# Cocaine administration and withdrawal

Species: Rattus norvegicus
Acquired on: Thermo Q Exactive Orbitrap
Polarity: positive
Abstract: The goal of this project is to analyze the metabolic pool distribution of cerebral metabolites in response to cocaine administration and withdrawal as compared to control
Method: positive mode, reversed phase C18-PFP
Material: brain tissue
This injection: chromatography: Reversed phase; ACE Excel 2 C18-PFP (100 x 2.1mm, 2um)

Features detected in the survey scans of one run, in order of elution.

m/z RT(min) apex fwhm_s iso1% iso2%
687.6 5.98 2.9e4 2 - -
511.4 5.98 2.8e4 3 - -
688.7 5.98 2.6e4 3 - -
467.0 5.98 2.6e4 6 - -
533.1 5.99 3.7e4 6 - -
692.2 5.99 3.6e4 17 - -
203.0 6.00 6.9e4 7 - -
534.5 6.00 3.5e4 7 - -
391.0 6.00 3.4e4 5 - -
190.3 6.00 2.7e4 4 - -
300.3 6.01 1.1e5 5 - -
274.0 6.01 6.4e4 4 - -
271.0 6.01 4.7e4 6 - -
302.7 6.01 4.0e4 5 - -
641.3 6.01 3.7e4 3 - -
730.4 6.01 2.8e4 5 - -
230.2 6.01 2.7e4 4 - -
536.1 6.01 2.6e4 8 - -
96.2 6.02 9.7e4 4 - -
689.3 6.02 4.4e4 3 - -
593.5 6.02 3.7e4 6 - -
316.9 6.02 3.4e4 10 - -
422.6 6.02 3.3e4 2 - -
260.9 6.02 3.2e4 6 - -
243.1 6.02 3.1e4 6 - -
552.5 6.02 3.0e4 5 - -
320.8 6.02 2.8e4 18 - -
319.9 6.02 2.7e4 7 - -
274.6 6.02 1.1e5 6 - -
314.7 6.02 9.1e4 3 - -
334.7 6.02 9.1e4 4 - -
254.8 6.02 6.5e4 5 - -
242.8 6.02 5.8e4 7 - -
256.1 6.02 5.7e4 5 - -
268.0 6.02 5.6e4 5 - -
313.0 6.02 5.4e4 5 - -
202.0 6.02 5.4e4 23 - -
312.1 6.02 3.8e4 4 - -
299.0 6.02 3.8e4 10 - -
382.8 6.02 3.7e4 5 - -
